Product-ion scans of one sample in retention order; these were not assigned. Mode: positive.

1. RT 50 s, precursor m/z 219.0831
strong (>30%): 219.083 159.050
medium (5-30%): 177.061 62.982
weak (<5%): 86.993 84.081 202.056 85.084 148.077 148.083

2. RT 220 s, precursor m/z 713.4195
strong (>30%): 713.424
medium (5-30%): 226.120 486.259 339.205 115.087
weak (<5%): 198.125 84.081 469.232 129.103 148.061 371.195 196.146 84.045 585.328 197.130 389.206 86.097 129.067 101.072 566.371 261.146 486.230 372.179 130.050 224.140 214.156 294.182 210.161

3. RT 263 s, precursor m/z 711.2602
strong (>30%): 595.276 711.264 613.286 296.126 413.205 344.183 478.196 321.157 167.082
medium (5-30%): 227.104 349.153 576.174 693.253 139.087 199.109 577.265 594.184 229.119 326.173 450.201 250.120 165.067 278.115 183.077 675.242 511.183 183.114 368.087

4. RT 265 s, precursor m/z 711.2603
strong (>30%): 596.279 614.290 414.209 296.126 297.129 479.199 345.187
medium (5-30%): 344.183 167.082 413.205 322.161 694.256 227.104 577.177 350.156 321.157 139.087 349.153 228.107 168.086 199.109 578.268 478.196 676.246 595.187 229.119 165.067 250.120

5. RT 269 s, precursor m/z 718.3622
strong (>30%): 530.285 718.366 482.264 181.098 500.275
medium (5-30%): 199.109 629.318 294.183 369.179 441.237 171.114 86.097 700.355 611.308 243.135 312.193 464.253 201.088 387.190 187.145 332.183 215.140 116.071 593.297 512.275
weak (<5%): 351.168 284.198 472.279

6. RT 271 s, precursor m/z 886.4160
strong (>30%): 670.341 886.417
medium (5-30%): 324.156 653.315 437.240 227.103 635.304 409.245 199.108 573.289 551.283 522.220 868.406 195.113 767.358 340.187 850.395
weak (<5%): 296.161 296.124 569.294 869.390 851.379 126.055 534.257 652.331 454.230 552.267 540.231

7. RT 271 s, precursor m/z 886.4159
strong (>30%): 671.344 670.341
medium (5-30%): 654.318 324.156 227.103 325.159 636.307 199.108 869.408 438.243 768.360 851.397 195.113 437.240 523.223 410.248 653.316 552.286 574.291 409.245
weak (<5%): 852.382 870.393 228.106 296.161 296.124 340.187 551.283 522.220

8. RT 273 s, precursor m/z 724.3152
strong (>30%): 437.206 724.319 619.276
medium (5-30%): 120.081 601.266 508.243 185.093 217.083 167.082 314.152 253.120 157.098 207.114 706.309 235.109 288.121 472.207 171.077 332.163 419.195 189.088 583.255
weak (<5%): 322.142 512.217 385.174 454.196 129.066 141.103

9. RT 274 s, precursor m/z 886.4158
strong (>30%): 670.341 886.416
medium (5-30%): 324.156 653.314 437.240 227.103 635.304 409.245 199.108 551.283 573.288 767.357 522.220 195.113 868.406 340.187 850.395
weak (<5%): 296.161 296.124 569.294 869.390 126.055 851.379 608.341 652.331 552.267 454.230 534.256

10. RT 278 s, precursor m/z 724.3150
strong (>30%): 437.206 724.319 619.276
medium (5-30%): 120.081 601.265 508.243 217.083 185.093 253.120 167.082 314.151 157.098 207.114 706.308 288.121 235.109 332.162 472.206 419.195 171.077 322.142 189.088
weak (<5%): 583.255 385.174 454.196 256.130 512.217 129.066

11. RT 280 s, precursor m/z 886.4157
strong (>30%): 670.341 886.416
medium (5-30%): 324.155 653.314 437.240 227.103 635.304 551.283 409.245 522.220 767.357 199.108 868.406 195.113 573.288 850.395 340.187
weak (<5%): 296.161 569.293 296.124 851.378 869.389 454.230 552.267 102.055 534.257 126.055 540.230

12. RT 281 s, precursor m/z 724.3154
strong (>30%): 724.319 437.206 619.276
medium (5-30%): 120.081 601.265 217.083 508.243 185.093 314.152 167.082 253.120 157.098 207.114 706.308 235.109 288.121 419.195 332.163 171.077 472.207
weak (<5%): 512.217 385.174 189.088 340.152 454.196 322.141 256.131 583.254

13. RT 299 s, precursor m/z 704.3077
strong (>30%): 704.311
medium (5-30%): 428.217 249.107 277.102 158.061
weak (<5%): 102.038 221.075 331.163 226.120 91.055 323.173 120.081 216.099 249.071 346.124 217.083 115.087 148.082 410.206 195.114 148.077 130.066 341.184 193.080 126.056 428.182 84.045 101.071

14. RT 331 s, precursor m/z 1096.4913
strong (>30%): 740.285 611.242 868.343
medium (5-30%): 851.317 483.184 723.258 369.141 500.210 357.213 757.311 594.216 241.082 243.109 386.167 337.114 229.155 226.082 339.203 466.157 354.141 240.098 258.108 465.173 351.130 850.333 438.162 225.098 368.157

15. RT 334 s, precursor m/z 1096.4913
strong (>30%): 740.285 611.242 868.343
medium (5-30%): 851.317 483.184 723.258 369.141 500.210 357.213 594.216 241.082 757.311 339.203 337.114 466.157 229.155 386.167 226.082 243.109 465.173 438.162 354.141 850.332 240.098 258.108 351.130 368.157 372.152

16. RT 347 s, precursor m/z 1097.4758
strong (>30%): 741.268 869.327 612.226 369.141 501.194
medium (5-30%): 484.167 357.213 851.316 229.155 241.082 758.295 244.093 629.252 355.125 723.258 339.203 594.216 258.108 372.151 466.157 373.135 852.300 486.256 724.242 129.066 240.098 351.130 483.183

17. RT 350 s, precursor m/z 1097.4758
strong (>30%): 741.269 869.328 612.227 369.141 501.194
medium (5-30%): 484.168 229.155 244.093 758.296 357.214 851.317 629.253 241.082 355.125 723.259 373.136 339.203 594.216 372.152 852.301 240.098 466.157 129.066 258.109 724.242 486.256 351.130 354.141

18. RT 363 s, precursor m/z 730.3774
strong (>30%): 730.381 245.114 560.275 316.152 489.237
medium (5-30%): 217.135 486.274 227.104 245.130 199.109 171.114 143.119 120.081 458.279 392.184 415.236 201.088 169.098 463.221
weak (<5%): 268.167 296.162 339.204 344.199 141.103 242.151 387.241 298.141 288.172

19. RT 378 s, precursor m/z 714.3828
strong (>30%): 714.386 470.264
medium (5-30%): 337.225 155.082 183.150 365.220 316.188 127.087 211.145 217.135 373.210 252.136 245.130
weak (<5%): 268.167 609.343 617.332 86.097 240.172 120.081 399.205 470.237 452.253 470.224

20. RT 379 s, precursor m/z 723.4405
strong (>30%): 244.130 440.253 723.444
medium (5-30%): 480.321 147.077 169.134 381.252 171.114 143.119 86.097 284.198 452.326 268.167 553.338 197.129 338.209
weak (<5%): 130.051 227.104 310.214 211.145 367.236 266.188 353.257 338.245

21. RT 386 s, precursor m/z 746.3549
strong (>30%): 746.358
medium (5-30%): 682.360 244.167 217.135 226.156
weak (<5%): 259.076 167.082 129.103 488.289 147.114 84.081 195.077 292.131 356.129 411.205 475.204 130.087 245.130 328.134 391.236 178.051 439.200 139.087 503.199 264.136 120.081 209.130 84.045

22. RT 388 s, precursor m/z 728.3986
strong (>30%): 728.402 484.279
medium (5-30%): 337.225 155.082 183.150 365.220 514.290 127.087 330.204 217.135 211.145 252.135
weak (<5%): 245.130 609.343 387.226 86.097 284.125 240.172 268.167 631.348 195.077 120.081 397.211 148.080 484.239 369.216 148.084 399.205

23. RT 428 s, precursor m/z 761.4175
strong (>30%): 761.417 591.311 345.185 590.309 346.187 344.182
medium (5-30%): 227.103 589.306 347.189 228.106 217.133 199.108 218.137 229.108 200.111 245.128 246.132 230.122
weak (<5%): 229.118 743.406 416.237 417.240 588.303 494.258 219.140 120.081 644.338 493.255

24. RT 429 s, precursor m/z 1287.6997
strong (>30%): 758.408 344.182 588.303
medium (5-30%): 227.103 217.134 199.108
weak (<5%): 530.298 245.129 229.155 229.118 491.250 268.166 415.234

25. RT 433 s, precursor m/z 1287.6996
strong (>30%): 758.408 344.182 588.303
medium (5-30%): 227.103 199.108 217.134
weak (<5%): 530.298 229.155 245.128 229.118 415.234 268.165 326.171 491.250 183.113

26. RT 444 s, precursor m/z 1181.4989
strong (>30%): 727.219 1181.498 629.242 1083.521
medium (5-30%): 243.134 826.287 482.188 353.146 215.139 213.087
weak (<5%): 356.218 728.310 115.086 611.231 211.071 183.077 580.166 1034.445 647.253 282.108 155.081 239.066 500.199 368.109 709.208 148.075 385.136 454.194

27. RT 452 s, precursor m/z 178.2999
strong (>30%): 178.302
medium (5-30%): 132.283
weak (<5%): 90.793 52.455 137.683 77.846 69.548 116.185 74.393 76.761 105.536 59.543 130.495 61.278 149.877

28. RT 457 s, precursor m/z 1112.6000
strong (>30%): 1112.600 914.463
medium (5-30%): 781.461 583.324 455.266 120.081 217.133 342.181 472.292 245.128 682.393 427.271 486.271
weak (<5%): 555.329 332.145 653.403 358.213 442.194 195.113 654.398 460.204 126.055 554.334 217.082 425.219 167.118 566.298 1007.558

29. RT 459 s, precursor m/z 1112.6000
strong (>30%): 1112.598 914.462 781.461
medium (5-30%): 583.324 455.265 217.133 342.181 120.081 472.292 245.128 427.271 682.392
weak (<5%): 332.145 486.271 555.329 442.193 653.402 195.113 358.212 460.204 654.397 126.055 167.118 554.333 1007.556 425.218 453.213 217.082

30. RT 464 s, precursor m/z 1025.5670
strong (>30%): 829.436 828.433 783.467
medium (5-30%): 584.327 782.464 585.330 120.081 217.134 583.324 456.269 342.181 343.185 245.128 455.266 827.430 457.271 781.461 218.137 473.295 428.274 684.398 556.334 427.271 655.406 472.292
weak (<5%): 246.132 683.396 487.274

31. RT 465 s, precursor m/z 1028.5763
strong (>30%): 1028.576 830.439
medium (5-30%): 829.436 784.469 783.467 585.330 584.327 828.433 120.081 782.464 586.333 217.133 456.269
weak (<5%): 457.271 218.137 343.184 245.128 455.265 342.181 583.324 428.273 473.295 655.405 121.084 246.132 474.298 685.401 557.336

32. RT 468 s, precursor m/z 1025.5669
strong (>30%): 829.436 783.467 828.433
medium (5-30%): 584.327 585.330 782.464 120.081 217.134 583.324 456.269 455.266 343.185 342.181 827.430 245.128 781.461 473.295 218.137 457.272 655.406 428.274
weak (<5%): 427.271 684.399 487.274 556.334 246.132 121.084 245.113

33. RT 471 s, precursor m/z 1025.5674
strong (>30%): 829.436 783.467 828.433
medium (5-30%): 584.327 585.330 782.464 120.081 217.134 583.324 456.269 342.181 455.266 827.430 343.185 245.128 218.137 457.272 684.399 473.295 487.275 781.461 655.406 245.113 428.274 427.271
weak (<5%): 121.084 683.396 556.335

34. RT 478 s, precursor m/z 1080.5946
strong (>30%): 1080.594 852.483
medium (5-30%): 866.463 638.352 620.341 308.197 537.303 765.414
weak (<5%): 409.245 753.378 183.149 834.472 391.234 1062.583 215.139 211.144 637.356 610.356 294.181 848.453 426.271 120.064 440.251 312.192 195.113 230.113 594.362 652.330

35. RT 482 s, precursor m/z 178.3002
strong (>30%): 159.964 98.984 55.056 59.904 54.976 58.977

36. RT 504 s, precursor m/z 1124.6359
strong (>30%): 928.505 927.502 783.467
medium (5-30%): 782.464 584.327 585.330 217.134 583.324 120.081 456.269 342.181 455.265 245.128 343.185 781.461 218.137 926.498 473.295 457.271 427.271 472.292 428.274
weak (<5%): 556.334 344.183 683.396 684.398 555.332 655.404

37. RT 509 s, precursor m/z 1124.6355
strong (>30%): 1124.636 926.499 781.461 583.324
medium (5-30%): 455.266 342.181 217.134 472.292 120.081 682.393 245.128 427.271 555.329 486.271
weak (<5%): 344.182 358.213 454.230 653.402 472.240 654.398 195.113 554.334 124.957 753.466 126.055 453.214 425.219 566.298

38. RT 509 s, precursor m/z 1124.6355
strong (>30%): 928.504 927.502 783.466
medium (5-30%): 782.464 584.327 585.330 120.081 583.324 217.133 456.269 342.181 455.265 781.461 245.128 343.185 473.295 218.137 926.498 472.292 427.270
weak (<5%): 684.399 556.333 683.395 457.271 428.274 655.403 195.113 344.183

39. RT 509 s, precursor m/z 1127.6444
strong (>30%): 1127.644 929.507
medium (5-30%): 928.504 784.469 783.466 585.330 584.327 782.464 927.501 120.081 456.269 217.133
weak (<5%): 586.332 342.181 343.185 457.271 583.324 455.265 245.128 473.295 218.137 684.398 474.298 344.184 246.132 121.084 428.274 556.334

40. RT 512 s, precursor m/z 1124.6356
strong (>30%): 1124.635 926.498 781.461
medium (5-30%): 583.324 455.265 342.181 217.134 120.081 472.292 245.128 427.271 682.392
weak (<5%): 486.271 555.329 344.182 653.402 472.240 358.213 827.430 454.230 195.113 654.398 124.957 453.213 126.055 753.466 425.218 554.334

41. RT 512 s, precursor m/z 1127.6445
strong (>30%): 1127.644 929.507
medium (5-30%): 928.505 784.470 783.467 585.330 584.327 927.502 120.081 782.464 456.269
weak (<5%): 217.134 586.333 457.272 343.185 245.129 583.324 455.266 342.181 218.137 473.295 428.274 487.275 684.399 344.185 556.335 246.132 121.084

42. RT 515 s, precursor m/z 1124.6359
strong (>30%): 1124.635 926.498
medium (5-30%): 583.324 781.461 827.430 455.265 342.181 217.133 880.529 120.081 472.292 427.270 682.392 245.128 555.329
weak (<5%): 486.271 344.182 358.212 654.397 195.113 653.402 454.230 752.470 124.957 472.240 554.334 453.213 126.055

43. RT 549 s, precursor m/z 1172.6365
strong (>30%): 1172.635 974.498 781.461
medium (5-30%): 583.324 455.265 120.081 682.393 217.134 148.083 427.271 148.078 472.293 245.129 486.271 148.088
weak (<5%): 148.073 555.328 148.093 392.182 342.181 148.097 148.068 1058.609 126.055 306.146 653.397 957.478 148.063

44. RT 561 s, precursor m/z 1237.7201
strong (>30%): 1237.718 1039.582
medium (5-30%): 781.461 583.324 455.265 1106.625 217.134 120.081 472.292 342.181 555.329 682.392 245.128
weak (<5%): 827.430 148.080 457.266 427.271 148.075 148.085 567.314 148.090 809.419 654.397 653.403 326.171 148.070 148.095 358.213

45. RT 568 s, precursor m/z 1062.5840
strong (>30%): 852.483 638.351 848.451
medium (5-30%): 537.303 1044.573 620.340 409.245 308.197 519.292 834.472 391.234 610.356 215.139 183.149 594.361 619.345 294.181
weak (<5%): 545.294 729.393 830.442 195.113 365.218 280.202 316.187 331.161 594.324 444.246 211.144

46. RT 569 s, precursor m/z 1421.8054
strong (>30%): 1421.803 926.498
medium (5-30%): 583.324 1078.629 397.244 455.266 148.079 217.134
weak (<5%): 472.292 342.181 298.176 1025.566 555.329 148.085 950.575 427.270 148.074 148.094 197.128 157.976 245.128 148.070 148.089 296.197 148.065 171.113 199.108 496.313

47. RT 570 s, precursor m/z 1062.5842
strong (>30%): 854.489 850.457 853.486 640.357 639.354
medium (5-30%): 1046.577 849.454 638.351 538.307 836.476 409.245 537.303 520.296 410.248 852.484 621.346 519.295 183.149 215.139 148.080 539.308 392.237 391.234 308.197 148.085 611.359 622.347 148.075

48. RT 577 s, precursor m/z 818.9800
strong (>30%): 360.192
medium (5-30%): 263.139 361.195 230.114 459.260
weak (<5%): 308.197 264.142 638.351 200.139 183.149 169.134 195.113 391.236 604.598 308.257 694.095 162.987 126.055 281.900 183.112 194.083 98.060 212.096 180.071

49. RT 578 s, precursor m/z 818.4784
strong (>30%): 360.192
medium (5-30%): 263.139 230.114 148.080 148.085 148.075 148.090 148.070 148.065
weak (<5%): 148.095 620.340 200.139 459.260 213.087 536.771 409.244 634.390 456.763 638.352 703.386 618.370 630.995 183.149 148.050 628.636 716.970 308.197 244.129

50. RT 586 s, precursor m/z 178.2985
strong (>30%): 159.965 106.119 87.938 160.844 60.931 99.958 72.886 77.017 95.127 59.058 76.026 71.082

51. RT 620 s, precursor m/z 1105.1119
strong (>30%): 991.046 991.547 1105.111
medium (5-30%): 344.182 990.545 948.480 819.459 949.484 227.103 200.139 933.022
weak (<5%): 876.252 776.178 777.182 926.498 308.197 982.042 927.503 199.108 229.119 468.145 467.142 228.134 183.150 819.960 1095.600 583.326 345.185

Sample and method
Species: Escherichia coli
Acquired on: Orbitrap Fusion Lumos
Preparation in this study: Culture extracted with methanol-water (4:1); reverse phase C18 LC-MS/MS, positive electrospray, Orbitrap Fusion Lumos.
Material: bacterial culture
Extract: methanol-water (4:1)
Method: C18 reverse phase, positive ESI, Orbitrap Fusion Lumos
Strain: BL21(DE3)
Bile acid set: unconjugated (CD)
Genotype: expressing Bifidobacterium bile salt hydrolase
Treatment: cholic acid and deoxycholic acid
Title: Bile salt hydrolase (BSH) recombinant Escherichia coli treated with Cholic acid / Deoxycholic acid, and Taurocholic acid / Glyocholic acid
